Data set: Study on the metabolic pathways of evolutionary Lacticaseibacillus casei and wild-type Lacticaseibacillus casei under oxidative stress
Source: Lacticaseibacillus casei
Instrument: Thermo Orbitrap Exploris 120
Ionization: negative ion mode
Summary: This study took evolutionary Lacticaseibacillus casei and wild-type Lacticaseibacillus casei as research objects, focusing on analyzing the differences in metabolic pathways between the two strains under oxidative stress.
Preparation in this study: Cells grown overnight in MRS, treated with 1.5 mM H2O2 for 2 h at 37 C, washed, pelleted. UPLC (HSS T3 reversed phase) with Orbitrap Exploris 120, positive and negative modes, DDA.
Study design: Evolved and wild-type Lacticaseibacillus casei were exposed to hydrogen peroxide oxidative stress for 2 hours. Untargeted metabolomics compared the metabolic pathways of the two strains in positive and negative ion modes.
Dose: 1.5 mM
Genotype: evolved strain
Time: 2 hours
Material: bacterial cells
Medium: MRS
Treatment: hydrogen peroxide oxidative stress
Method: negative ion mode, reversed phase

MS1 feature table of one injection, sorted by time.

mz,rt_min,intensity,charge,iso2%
116.9212,6.89,1.6e6,-,-
89.0244,6.90,2.7e6,-,-
102.9320,6.91,3.1e6,-,-
102.9379,6.91,4.9e5,-,-
142.9291,6.93,2.3e6,-,-
118.9270,6.93,1.1e6,-,-
128.9286,6.93,8.7e5,-,-
153.8686,6.94,1.8e6,-,-
440.0747,6.95,2.2e6,1,86
398.1323,6.95,2.1e6,1,33
310.8420,6.95,6.2e5,-,-
205.8398,6.95,4.7e5,-,-
277.7703,6.95,4.6e5,-,-
142.9291,6.95,3.3e6,-,-
99.9258,6.95,1.9e6,-,-
716.5968,6.95,1.7e6,-,-
423.3270,6.95,1.3e6,1,-
248.9607,6.95,9.8e5,-,-
740.6413,6.95,7.3e5,-,-
133.9237,6.95,6.9e5,-,-
169.8341,6.95,5.1e5,-,-
642.3964,6.95,5.0e5,1,-
207.8369,6.95,4.4e5,-,-
328.9039,6.95,4.1e5,-,-
726.6260,6.96,2.5e6,1,-
718.6150,6.96,1.9e6,-,-
113.9263,6.96,1.4e6,-,-
800.5713,6.96,1.0e6,1,-
316.9481,6.96,1.0e6,-,-
165.0194,6.96,6.6e5,-,-
444.0685,6.96,6.3e5,1,-
384.9355,6.96,4.9e5,-,-
215.0329,6.96,4.7e5,-,-
132.9003,6.96,1.3e6,-,-
704.5943,6.96,5.5e5,1,41
814.6162,6.96,4.6e5,-,-
728.6414,6.96,3.0e6,1,-
128.9286,6.96,1.1e6,-,-
714.6251,6.96,9.8e5,-,-
712.6464,6.96,9.0e5,-,-
717.6001,6.96,8.9e5,-,-
84.9387,6.96,7.9e5,-,-
684.6154,6.96,7.8e5,1,-
377.1637,6.96,7.5e5,1,-
720.6110,6.96,7.5e5,1,-
798.5559,6.96,7.3e5,1,-
754.6569,6.96,6.8e5,-,-
674.5867,6.96,4.6e5,1,-
194.9060,6.96,4.6e5,-,-
135.8949,6.97,2.7e6,-,-
743.6054,6.97,1.1e6,-,-
137.8920,6.97,8.5e5,-,-
719.6176,6.97,7.7e5,-,-
730.6121,6.97,4.8e5,1,49
429.1951,6.97,1.7e6,1,7
89.0244,6.98,2.4e6,-,-
132.8679,6.98,1.2e6,-,-
813.6118,6.98,9.7e5,-,-
128.0103,6.98,9.4e5,-,-
135.8949,6.99,2.2e6,-,-
75.0088,6.99,8.6e5,-,-
458.0932,6.99,6.0e5,-,-
118.9270,7.00,1.6e6,-,-
246.9813,7.00,1.1e6,-,-
730.6475,7.00,4.2e5,-,-
603.4876,7.00,4.2e5,-,-
373.1983,7.00,2.8e6,-,-
733.5018,7.00,5.3e5,-,-
677.4766,7.00,5.3e5,-,-
756.3520,7.00,5.1e5,-,-
83.9309,7.00,4.4e5,-,-
418.2447,7.01,1.2e6,-,-
396.2246,7.01,8.9e5,-,-
409.2446,7.01,8.4e5,-,-
742.5401,7.01,7.3e5,-,-
416.1510,7.01,6.8e5,-,-
710.6307,7.01,6.5e5,-,-
423.2603,7.01,2.3e6,1,-
94.8094,7.01,8.0e5,-,-
720.3753,7.01,6.4e5,1,-
707.4871,7.01,6.3e5,-,-
533.0786,7.01,5.1e5,-,-
374.2024,7.02,6.9e5,-,-
421.2449,7.02,6.6e5,-,-
180.9732,7.02,4.8e5,-,-
717.5268,7.02,4.6e5,-,-
104.9540,7.02,4.5e5,-,-
102.9569,7.03,1.2e6,-,-
212.9110,7.03,6.6e5,-,-
222.8410,7.03,6.9e5,-,-
234.8201,7.03,4.7e5,-,-
100.9277,7.04,5.0e5,-,-
118.9270,7.06,1.0e6,-,-
116.9212,7.06,1.7e6,-,-
473.3064,7.08,1.1e6,1,-
118.9270,7.10,1.1e6,-,-
89.0245,7.10,2.5e6,-,-
100.9295,7.12,8.0e5,-,-
284.8414,7.14,1.7e6,-,-
306.8234,7.14,4.2e5,1,-
380.3173,7.16,8.7e5,1,-
183.9345,7.16,5.0e5,-,-
342.8727,7.18,4.5e5,-,-
285.8416,7.18,4.3e5,-,-
677.3524,7.18,4.2e5,-,-
89.0245,7.18,2.4e6,-,-
118.9270,7.18,1.1e6,-,-
184.9161,7.18,1.0e6,-,-
116.9213,7.19,1.6e6,-,-
100.9297,7.19,6.0e5,-,-
89.0246,7.20,2.1e6,-,-
384.9355,7.20,4.5e5,-,-
118.9269,7.20,1.1e6,-,-
102.9322,7.21,2.6e6,-,-
100.9375,7.25,1.2e6,-,-
304.2037,7.25,4.2e5,-,-
89.0245,7.27,2.5e6,-,-
116.9332,7.27,5.8e5,-,-
721.5032,7.28,8.0e5,-,-
773.5344,7.28,5.6e5,-,-
256.8465,7.28,1.7e6,-,-
118.9270,7.28,1.4e6,-,-
339.2000,7.28,1.2e6,-,-
303.2002,7.29,2.2e6,-,-
716.5249,7.29,8.8e5,-,-
691.4889,7.29,5.2e5,-,-
75.0088,7.30,7.1e5,-,-
100.9295,7.30,5.2e5,-,-
118.9183,7.30,7.0e5,-,-
266.1516,7.31,7.7e5,-,-
153.8687,7.31,5.7e5,-,-
197.8081,7.31,8.9e5,-,-
894.5805,7.31,8.2e5,-,-
195.8111,7.31,6.4e5,-,-
199.8052,7.31,4.5e5,-,-
354.8286,7.31,4.4e5,-,-
155.8658,7.31,4.2e5,-,-
100.9296,7.32,6.3e5,-,-
102.9379,7.32,5.5e5,-,-
745.5034,7.32,4.1e5,1,-
377.2731,7.32,1.1e6,1,-
234.8201,7.32,9.0e5,-,-
328.9040,7.32,7.6e5,-,-
835.5349,7.33,5.1e5,-,-
893.5770,7.33,1.4e6,-,-
286.8413,7.33,6.0e5,-,-
476.8349,7.33,4.3e5,-,-
260.9165,7.34,8.2e5,-,-
645.3266,7.34,4.6e5,1,-
408.8472,7.35,1.1e6,1,77
440.7851,7.35,6.7e5,1,81
558.7735,7.35,5.8e5,-,-
104.9290,7.36,1.8e6,-,-
330.8310,7.36,1.6e6,-,-
130.9397,7.36,6.4e5,-,-
556.7781,7.36,5.5e5,-,-
478.7619,7.36,4.4e5,-,-
490.7860,7.36,2.8e6,1,52
89.0245,7.36,2.8e6,-,-
344.8510,7.36,2.4e6,1,20
488.7906,7.36,2.3e6,1,-
332.8268,7.36,1.6e6,1,45
638.7169,7.36,8.5e5,1,72
480.7576,7.36,5.7e5,-,-
636.7215,7.36,5.6e5,1,-
516.7109,7.36,7.1e5,1,46
90.9336,7.36,7.1e5,-,-
100.9373,7.36,6.6e5,-,-
514.7154,7.36,5.5e5,1,-
150.9346,7.36,5.4e5,-,-
494.7791,7.36,5.0e5,-,-
100.9302,7.36,4.3e5,-,-
150.9165,7.36,4.2e5,-,-
148.9391,7.37,1.1e6,-,-
136.8947,7.37,8.9e5,-,-
130.9397,7.37,6.6e5,-,-
337.8624,7.37,6.4e5,-,-
362.8755,7.37,5.9e5,1,-
296.8699,7.37,5.7e5,-,-
370.7762,7.37,4.4e5,-,-
196.9221,7.37,4.1e5,-,-
366.7846,7.37,1.7e6,1,75
128.0354,7.37,7.5e5,-,-
189.9318,7.37,5.6e5,-,-
174.8641,7.38,2.9e6,-,-
176.8594,7.38,1.2e6,-,-
923.5067,7.38,1.4e6,-,-
220.8492,7.38,8.5e5,-,-
717.3819,7.38,5.1e5,2,-
466.7100,7.39,4.8e5,-,-
274.7894,7.39,4.1e5,1,41
731.3989,7.39,9.2e5,2,-
208.8250,7.39,8.8e5,-,-
711.4006,7.39,5.0e5,2,-
700.3230,7.39,4.8e5,2,-
320.7747,7.39,4.7e5,1,16
231.9319,7.40,2.0e6,-,-
924.5101,7.40,6.5e5,1,-
189.8512,7.40,6.2e5,-,-
709.3284,7.40,6.0e5,2,-
187.9420,7.40,5.0e5,-,-
322.8871,7.41,1.4e6,-,-
219.8524,7.41,4.2e5,-,-
118.9270,7.41,2.9e6,-,-
118.9328,7.41,1.1e6,-,-
324.8823,7.41,5.0e5,-,-
146.9613,7.42,7.5e5,-,-
348.8118,7.42,7.2e5,1,41
247.8865,7.42,4.9e5,-,-
304.9143,7.42,1.1e6,-,-
200.8811,7.42,5.9e5,-,-
297.1532,7.42,4.9e5,-,-
318.8170,7.43,1.3e6,1,7
128.0354,7.43,9.3e5,1,-
191.9464,7.43,4.6e5,-,-
300.8064,7.43,7.6e5,1,-
257.8567,7.43,7.6e5,-,-
205.8398,7.43,6.6e5,-,-
164.9274,7.43,6.6e5,-,-
207.8370,7.43,6.1e5,-,-
175.9597,7.43,4.3e5,-,-
75.0088,7.44,1.7e6,-,-
170.8334,7.44,1.5e6,-,-
118.9328,7.44,1.4e6,-,-
172.8304,7.44,9.2e5,-,-
168.8364,7.44,8.2e5,-,-
236.8578,7.44,6.1e5,-,-
155.8657,7.45,7.5e5,-,-
153.8686,7.46,1.2e6,-,-
390.7472,7.46,5.6e5,1,-
295.7364,7.46,3.3e6,1,-
279.7673,7.46,2.2e6,-,-
241.7935,7.46,1.2e6,-,-
253.7939,7.46,1.1e6,-,-
210.8212,7.46,5.1e5,-,-
137.8920,7.46,4.3e5,-,-
118.9328,7.46,1.8e6,-,-
135.8949,7.46,1.1e6,-,-
255.7911,7.46,7.3e5,-,-
308.7504,7.46,7.0e5,-,-
277.7703,7.47,2.2e6,-,-
293.7413,7.47,5.0e5,-,-
136.8917,7.47,3.2e6,-,-
236.8171,7.47,3.0e6,-,-
341.7186,7.47,2.1e6,1,57
199.8512,7.47,1.7e6,1,-
256.8465,7.47,1.6e6,-,-
441.6442,7.47,7.6e5,1,96
338.7609,7.47,7.3e5,-,-
281.7643,7.47,7.0e5,-,-
132.9003,7.47,5.6e5,-,-
198.8645,7.47,5.2e5,-,-
238.8360,7.47,5.0e5,-,-
301.7275,7.47,4.6e5,-,-
218.8532,7.48,2.5e6,1,-
235.8202,7.48,1.8e6,-,-
201.8592,7.48,1.2e6,-,-
232.8256,7.48,1.0e6,-,-
96.9696,7.48,1.0e6,-,-
237.8173,7.48,7.9e5,-,-
418.7043,7.48,6.5e5,1,29
397.7071,7.48,5.5e5,1,-
88.0040,7.48,5.4e5,-,-
399.7015,7.48,2.0e6,-,-
75.0088,7.48,1.9e6,-,-
299.7764,7.48,1.6e6,1,11
416.7043,7.48,1.4e6,-,-
400.7016,7.48,9.4e5,1,-
161.9137,7.48,8.6e5,-,-
314.7846,7.48,8.1e5,-,-
135.9710,7.48,4.8e5,-,-
261.8511,7.49,1.1e6,-,-
91.0037,7.49,9.7e5,-,-
162.9825,7.49,8.7e5,-,-
417.7048,7.49,7.1e5,-,-
243.7905,7.49,7.0e5,-,-
244.8488,7.49,5.5e5,-,-
438.6864,7.49,5.0e5,1,24
101.0245,7.49,1.4e6,-,-
128.0354,7.50,9.5e5,-,-
169.8341,7.52,4.2e5,-,-
75.0089,7.53,2.0e6,-,-
87.0088,7.53,1.7e6,-,-
131.0350,7.53,4.4e5,-,-
115.9208,7.53,2.0e6,-,-
117.0194,7.55,8.7e5,-,-
129.0558,7.56,4.9e5,1,-
257.8193,7.56,4.6e5,-,-
87.0088,7.57,1.8e6,-,-
163.8975,7.57,7.4e5,-,-
255.8224,7.57,4.2e5,-,-
119.9076,7.59,6.5e5,-,-
173.9263,7.61,5.9e5,-,-
129.9364,7.61,5.7e5,-,-
75.0087,7.62,2.4e6,-,-
87.0088,7.62,2.0e6,-,-
96.9699,7.62,1.0e6,-,-
117.0194,7.62,8.1e5,-,-
129.0558,7.62,5.6e5,-,-
131.0350,7.63,4.5e5,-,-
87.0088,7.64,2.1e6,-,-
91.0037,7.65,1.2e6,-,-
119.9082,7.65,5.1e5,-,-
96.9601,7.66,6.3e5,-,-
96.9696,7.68,1.1e6,-,-
129.0194,7.68,6.9e5,-,-
96.9601,7.71,7.4e5,-,-
75.0088,7.71,2.5e6,-,-
87.0088,7.72,2.2e6,-,-
117.0193,7.72,7.9e5,-,-
96.9696,7.73,1.2e6,-,-
119.9076,7.73,4.7e5,-,-
125.8732,7.74,1.1e6,-,-
96.9601,7.74,9.7e5,-,-
75.0088,7.75,2.6e6,-,-
117.0194,7.75,8.0e5,-,-
129.0194,7.75,6.6e5,-,-
129.0557,7.76,5.9e5,-,-
87.0088,7.76,2.3e6,-,-
125.8732,7.77,1.3e6,-,-
114.9341,7.78,5.4e5,-,-
91.0037,7.79,1.2e6,-,-
117.9287,7.80,1.1e6,-,-
119.9075,7.80,4.4e5,-,-
91.0037,7.81,1.2e6,-,-
125.8732,7.81,1.3e6,-,-
75.0088,7.82,2.5e6,-,-
117.0194,7.82,7.7e5,-,-
96.9601,7.82,1.6e6,-,-
127.8703,7.83,8.7e5,-,-
145.9309,7.85,2.0e6,-,-
117.0194,7.85,8.2e5,-,-
96.9601,7.87,1.9e6,-,-
75.0088,7.88,2.8e6,-,-
112.9857,7.88,8.7e5,-,-
90.0278,7.88,5.0e5,-,-
91.0037,7.89,1.2e6,-,-
88.0040,7.90,5.2e5,-,-
117.0194,7.92,7.7e5,-,-
75.0088,7.92,2.7e6,-,-
146.9387,7.95,1.2e6,-,-
117.0194,7.96,7.9e5,-,-
117.9287,7.96,7.0e5,-,-
87.0088,7.96,2.8e6,-,-
